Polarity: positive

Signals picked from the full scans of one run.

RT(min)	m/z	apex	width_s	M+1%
16.39	528.560	9.1e0	4	-
16.39	813.229	7.1e0	4	-
16.40	552.558	4.3e1	5	-
16.40	146.986	3.9e1	7	-
16.40	624.202	2.2e1	5	-
16.40	145.957	1.6e1	2	-
16.40	545.488	1.3e1	4	-
16.41	336.328	5.1e1	6	-
16.41	721.381	4.7e1	3	-
16.41	602.572	3.3e1	7	-
16.41	229.143	1.3e1	5	-
16.41	453.795	1.2e1	7	-
16.41	580.583	4.3e1	16	-
16.41	579.566	2.3e1	6	-
16.41	663.670	1.7e1	5	-
16.41	136.023	1.6e1	15	-
16.41	557.488	1.3e1	6	-
16.41	639.676	1.2e1	3	-
16.42	182.192	2.9e1	13	-
16.42	273.170	2.7e1	7	-
16.42	605.572	2.2e1	3	-
16.42	524.526	2.2e1	5	-
16.43	112.091	1.3e1	7	-
16.43	186.987	1.3e1	5	-
16.43	259.155	9.1e0	5	-
16.43	101.007	7.1e0	5	-
16.44	621.607	2.1e1	5	-
16.44	657.599	1.5e1	7	-
16.45	184.988	3.5e1	10	-
16.45	215.136	1.9e1	4	-
16.45	575.547	1.3e1	5	-
16.45	149.031	1.3e1	5	-
16.45	571.468	1.0e1	5	-
16.46	566.570	3.9e1	15	-
16.46	603.562	2.3e1	13	-
16.46	677.675	1.4e1	7	-
16.46	928.259	8.1e0	4	-
16.46	582.590	2.8e1	5	-
16.46	598.503	1.4e1	7	-
16.46	715.224	1.2e1	4	-
16.46	186.160	7.5e0	3	-
16.47	590.568	3.3e1	11	-
16.47	616.578	3.0e1	5	-
16.47	173.080	7.1e0	5	-
16.48	146.983	4.3e1	20	-
16.48	632.614	3.3e1	4	-
16.48	554.564	2.8e1	8	-
16.48	518.471	9.8e0	8	-
16.49	618.595	3.3e1	6	-
16.49	705.516	1.4e1	7	-
16.49	694.693	1.4e1	3	-
16.49	101.507	7.1e0	5	-
16.50	620.618	4.3e1	13	-
16.50	607.596	3.1e1	5	-
16.50	588.542	2.6e1	18	-
16.50	650.651	2.4e1	3	-
16.50	688.668	2.1e1	5	-
16.50	112.516	7.8e0	7	-
16.51	550.535	3.0e1	21	-
16.51	672.654	2.1e1	4	-
16.51	927.222	1.0e1	4	-
16.51	355.295	1.0e1	6	-
16.51	331.222	9.1e0	5	-
16.52	250.185	2.3e1	5	-
16.52	594.605	3.8e1	4	-
16.52	577.542	2.4e1	5	-
16.52	579.559	2.0e1	3	-
16.52	171.154	1.0e1	10	-
16.52	528.558	8.1e0	6	-
16.53	581.585	3.8e1	9	-
16.53	538.539	3.1e1	4	-
16.54	103.960	2.5e1	12	-
16.54	664.662	2.4e1	9	-
16.54	623.634	2.1e1	7	-
16.54	539.533	1.8e1	4	-
16.54	537.511	1.8e1	4	-
16.55	526.536	2.4e1	4	-
16.55	548.514	2.1e1	5	-
16.55	667.640	1.6e1	4	-
16.56	568.579	3.2e1	7	-
16.56	603.577	2.7e1	6	-
16.56	243.889	2.3e1	7	-
16.56	630.588	2.0e1	3	-
16.56	706.697	1.5e1	4	-
16.56	722.719	1.2e1	4	-
16.57	606.598	4.2e1	5	-
16.57	112.089	1.1e1	4	-
16.57	562.541	2.7e1	6	-
16.57	546.500	2.1e1	6	-
16.57	496.488	1.4e1	9	-
16.57	129.991	1.3e1	4	-
16.57	142.094	8.1e0	6	-
16.57	541.474	8.1e0	6	-
16.58	578.576	3.6e1	6	-
16.58	608.619	3.3e1	4	-
16.58	600.548	1.4e1	5	-
16.58	927.252	1.0e1	4	-
16.59	406.328	1.9e1	6	-
16.59	549.524	1.8e1	7	-
16.59	653.615	1.7e1	4	-
16.59	688.676	1.6e1	3	-
16.60	534.503	2.3e1	7	-
16.60	524.517	2.2e1	5	-
16.61	522.510	2.1e1	4	-
16.61	565.550	2.1e1	6	-
16.61	532.474	1.5e1	3	-
16.61	700.668	1.3e1	4	-
16.61	170.104	1.1e1	4	-
16.61	365.118	8.1e0	4	-
16.62	593.575	3.5e1	5	-
16.62	603.553	2.5e1	5	-
16.62	642.590	2.2e1	8	-
16.62	563.541	1.7e1	4	-
16.63	608.610	3.4e1	8	-
16.63	139.989	2.1e1	3	-
16.63	143.965	1.9e1	2	-
16.63	520.478	1.4e1	7	-
16.63	663.663	1.2e1	6	-
16.63	568.576	2.9e1	3	-
16.63	533.487	1.4e1	6	-
16.63	506.471	1.2e1	3	-
16.64	566.577	3.9e1	4	-
16.64	103.956	2.4e1	5	-
16.64	102.086	2.2e1	6	-
16.64	694.700	1.4e1	6	-
16.64	628.552	1.4e1	5	-
16.64	531.397	1.0e1	4	-
16.64	717.674	8.1e0	4	-
16.65	429.254	2.4e1	4	-
16.65	513.525	8.1e0	4	-
16.66	167.036	5.2e1	4	-
16.66	563.528	2.4e1	4	-
16.66	261.156	2.0e1	4	-
16.66	136.021	1.3e1	8	-
16.66	528.554	8.1e0	5	-
16.67	566.570	2.9e1	5	56
16.67	602.567	2.5e1	14	-
16.67	508.501	2.0e1	5	-
16.67	660.652	2.0e1	3	-
16.67	649.669	1.3e1	5	-
16.68	371.323	5.1e1	4	-
16.68	617.580	2.1e1	8	-
16.68	542.574	7.1e0	4	-
16.68	576.551	2.8e1	9	-
16.68	551.539	2.6e1	5	-
16.68	560.525	1.9e1	10	-
16.68	112.114	1.1e1	3	-
16.69	622.623	3.2e1	4	-
16.69	633.610	2.5e1	6	-
16.69	217.109	2.2e1	6	-
16.69	540.559	2.1e1	6	-
16.69	157.088	1.3e1	5	-
16.69	523.503	1.2e1	5	-
16.70	146.987	3.2e1	3	-
16.70	548.513	2.3e1	4	-
16.71	182.193	2.7e1	15	-
16.71	696.676	2.1e1	4	-
16.71	170.097	1.7e1	3	-
16.71	539.548	1.2e1	3	-
16.72	632.616	2.6e1	4	-
16.72	534.487	1.5e1	4	-
16.72	105.957	1.3e1	7	-
16.72	569.593	1.3e1	4	-
16.73	414.270	4.7e1	5	-
16.74	618.588	3.1e1	12	-
16.74	592.591	3.1e1	3	-
16.74	666.699	2.6e1	4	-
16.74	662.647	2.4e1	5	-
16.74	526.540	2.2e1	6	-
16.74	184.994	1.2e1	3	-
16.74	484.492	1.1e1	9	-
16.75	578.567	4.1e1	11	-
16.75	619.585	2.1e1	5	-
16.75	690.686	2.0e1	4	-
16.75	647.611	2.0e1	4	-
16.75	359.241	1.6e1	4	-
16.76	608.617	3.8e1	14	53
16.76	636.644	3.2e1	4	-
16.76	536.524	2.8e1	3	-
16.76	589.554	2.0e1	5	-
16.76	575.515	1.9e1	4	-
16.77	606.591	3.6e1	4	-
16.77	634.627	3.1e1	5	-
16.77	554.575	3.0e1	6	-
16.77	548.529	2.2e1	3	-
16.77	681.626	1.2e1	3	-
16.78	562.543	2.7e1	6	-
16.78	537.518	2.4e1	4	-
16.78	600.549	1.6e1	5	-
16.78	339.352	1.1e1	4	-
16.79	568.573	3.0e1	5	-
16.79	522.516	2.3e1	5	-
16.79	676.671	2.2e1	4	-
16.79	243.890	1.0e1	4	-
16.79	606.603	4.2e1	10	-
16.79	564.544	3.5e1	5	-
16.79	706.731	1.4e1	3	-
16.80	580.578	3.2e1	5	-
16.80	630.599	2.5e1	4	-
16.80	182.191	2.3e1	4	-
16.80	700.664	1.8e1	3	-
16.80	546.511	1.6e1	4	-
16.80	695.655	1.5e1	5	-
16.81	338.351	4.5e1	4	-
16.81	590.563	3.3e1	11	-
16.81	102.089	2.1e1	10	-
16.81	692.690	1.7e1	5	-
16.82	579.560	3.0e1	10	-
16.82	586.534	1.3e1	7	-
16.82	544.488	1.2e1	6	-
16.82	542.123	7.1e0	4	-
16.83	650.656	3.0e1	4	-
16.83	170.101	1.4e1	8	-
16.83	653.660	1.3e1	5	-
16.84	102.128	4.1e1	9	-
16.84	635.644	2.1e1	4	-
16.84	534.511	2.0e1	8	-
16.84	229.141	1.6e1	5	-
16.84	185.115	1.0e1	3	-
16.84	143.963	9.1e0	4	-
16.84	594.595	4.2e1	5	-
16.84	593.602	2.9e1	6	-
16.84	548.522	2.2e1	3	-
16.84	585.496	1.4e1	3	-
16.84	250.186	1.2e1	4	-
16.84	112.017	1.1e1	8	-
16.84	124.091	9.1e0	5	-
16.85	552.555	3.5e1	5	-
16.85	636.629	2.9e1	4	-
16.85	539.532	1.5e1	8	-
16.85	719.665	1.2e1	5	-
16.85	785.678	1.2e1	4	-
16.85	504.458	9.1e0	4	-
16.86	393.307	4.0e1	5	-
16.86	604.586	3.2e1	10	-
16.86	576.552	3.1e1	4	-
16.86	564.548	3.0e1	7	-
16.86	568.589	2.8e1	3	-
16.86	660.649	2.4e1	9	-
16.86	657.604	1.8e1	5	-
16.86	509.486	1.4e1	4	-
16.86	301.152	1.2e1	7	-
16.87	634.631	3.5e1	5	-
16.87	265.956	8.1e0	4	-
16.88	596.613	3.5e1	3	-
16.88	536.512	2.8e1	9	-
16.88	658.619	2.7e1	3	-
16.88	549.517	1.6e1	7	-
16.89	659.609	2.3e1	3	-
16.89	561.513	1.6e1	6	-
16.90	646.635	3.5e1	11	-
16.90	610.639	3.0e1	5	-
16.90	630.593	2.7e1	9	-
16.90	654.609	1.9e1	4	-
16.90	112.087	1.2e1	4	-
16.90	149.932	8.1e0	5	-
16.90	580.584	3.5e1	3	-
16.90	626.572	2.2e1	6	-
16.90	129.987	1.8e1	5	-
16.91	182.195	3.2e1	10	-
16.91	624.643	2.2e1	4	-
16.91	170.094	1.1e1	4	-
16.92	609.610	3.0e1	4	-
16.92	562.527	2.3e1	5	-
16.93	552.544	3.5e1	3	-
16.93	619.598	2.6e1	6	-
16.93	661.662	1.3e1	4	-
16.93	523.497	1.2e1	4	-
16.94	273.168	3.6e1	3	-
16.94	538.540	3.0e1	5	-
16.94	594.589	3.0e1	7	-
16.94	599.543	1.5e1	8	-
16.95	603.555	2.3e1	6	-
16.95	588.539	1.7e1	8	-
16.95	643.591	1.2e1	5	-
16.95	146.983	3.9e1	12	-
16.95	618.591	3.3e1	4	-
16.95	582.603	2.7e1	3	-
16.95	443.334	2.2e1	2	-
16.96	487.376	2.0e1	6	-
16.96	535.497	1.1e1	3	-
16.97	361.333	2.6e1	6	-
16.97	565.555	1.8e1	4	-
16.97	171.161	9.1e0	5	-
16.98	392.322	5.4e1	4	-
16.98	339.658	5.1e1	3	-
16.98	211.172	4.8e1	5	-
16.98	384.359	3.8e1	3	28
16.98	248.170	2.3e1	6	-
16.98	602.545	1.6e1	6	-
16.98	208.175	1.2e1	6	-
16.99	175.151	3.8e1	6	-
16.99	198.188	2.9e1	6	-
16.99	294.171	1.5e1	4	-
16.99	199.193	8.1e0	4	-
17.00	193.160	4.4e1	6	-
17.00	173.135	2.0e1	3	-
17.00	690.689	1.8e1	8	-
17.00	377.328	1.7e1	7	-
17.00	700.673	1.3e1	4	-
17.01	540.555	2.1e1	4	-
17.01	568.590	2.5e1	5	-
17.01	323.323	2.1e1	4	-
17.01	105.958	1.3e1	6	-
17.01	658.631	1.3e1	3	-
17.01	786.663	7.3e0	5	-
17.03	273.171	2.9e1	3	-
17.03	667.560	9.1e0	5	-
17.04	619.582	2.5e1	5	-
17.04	686.661	2.2e1	4	-
17.04	393.311	1.8e1	7	-
17.05	606.601	4.2e1	4	-
17.05	605.574	3.3e1	3	-
17.05	182.192	3.1e1	3	-
17.05	368.393	3.0e1	3	-
17.05	642.602	2.7e1	5	-
17.05	379.370	1.5e1	5	-
17.05	627.568	1.5e1	4	-
17.05	519.464	1.1e1	3	-
17.06	413.274	4.5e1	8	-
17.06	552.542	3.9e1	3	-
17.06	664.675	3.3e1	5	-
17.06	645.617	2.0e1	5	-
17.06	538.531	2.0e1	6	-
17.06	521.459	1.4e1	3	-
17.06	621.611	3.4e1	7	-
17.06	391.298	3.0e1	7	-
17.06	614.538	2.8e1	3	-
17.06	589.536	1.9e1	3	-
17.06	124.089	1.2e1	6	-
17.07	623.628	2.4e1	4	-
17.07	698.635	2.2e1	2	-
17.07	612.646	1.3e1	4	-
17.08	636.640	4.2e1	7	-
17.08	610.628	4.0e1	5	-
17.08	568.573	3.8e1	5	-
17.08	562.524	2.8e1	5	-
17.08	654.621	2.4e1	4	-
17.08	553.546	2.3e1	8	-
17.08	111.022	1.7e1	11	-
17.08	518.469	1.6e1	5	-
17.09	550.536	3.9e1	12	-
17.09	638.639	3.6e1	5	-
17.09	562.537	3.4e1	7	-
17.09	659.623	2.6e1	3	-
17.09	441.310	2.2e1	8	-
17.10	578.565	4.5e1	8	-
17.10	618.593	4.4e1	5	-
17.10	644.622	3.2e1	4	-
17.10	419.319	2.9e1	5	-
17.10	591.569	2.8e1	6	-
17.10	599.546	2.5e1	5	-
17.10	226.955	1.9e1	4	-
17.10	691.674	1.4e1	4	-
17.10	479.432	7.1e0	5	-
17.11	742.500	4.4e1	4	-
17.11	676.667	3.5e1	5	-
17.11	565.561	2.4e1	7	-
17.11	747.530	2.3e1	5	-
17.11	707.503	1.3e1	4	-
17.12	646.620	3.8e1	3	-
17.12	630.587	3.1e1	8	-
17.12	651.678	2.3e1	3	-
17.12	494.464	1.2e1	7	-
17.12	701.588	1.0e1	5	-
17.12	475.399	9.1e0	3	-
17.12	566.570	4.6e1	11	-
17.12	702.693	3.4e1	4	-
17.12	522.494	2.6e1	9	-
17.12	537.528	2.1e1	5	-
17.12	355.295	1.9e1	3	-
17.12	498.503	1.8e1	10	-
17.13	146.984	4.2e1	22	-
17.13	619.596	3.3e1	7	-
17.13	399.320	3.1e1	5	-
17.13	554.578	2.8e1	9	-
17.13	540.551	2.5e1	5	-
17.13	441.303	2.5e1	9	-
17.13	112.091	1.5e1	8	-
17.13	513.521	1.4e1	4	-
17.14	592.585	5.2e1	12	-
17.14	674.645	3.5e1	4	-
17.14	548.523	3.0e1	10	-
17.14	549.512	2.5e1	5	-
17.14	671.632	2.5e1	11	-
17.14	525.526	1.6e1	4	-
17.14	484.488	1.4e1	4	-
17.14	731.703	1.1e1	6	-
17.15	566.559	5.3e1	3	-
17.15	590.565	4.1e1	12	-
17.15	603.558	3.3e1	9	-
17.15	229.145	2.0e1	5	-
17.15	667.713	1.4e1	4	-
17.16	636.645	4.7e1	6	-
17.16	610.617	4.1e1	4	-
17.16	579.561	3.7e1	5	-
17.16	684.207	3.6e1	7	64
17.16	158.969	2.0e1	7	-
17.16	301.158	1.4e1	4	-
17.17	604.584	4.2e1	4	-
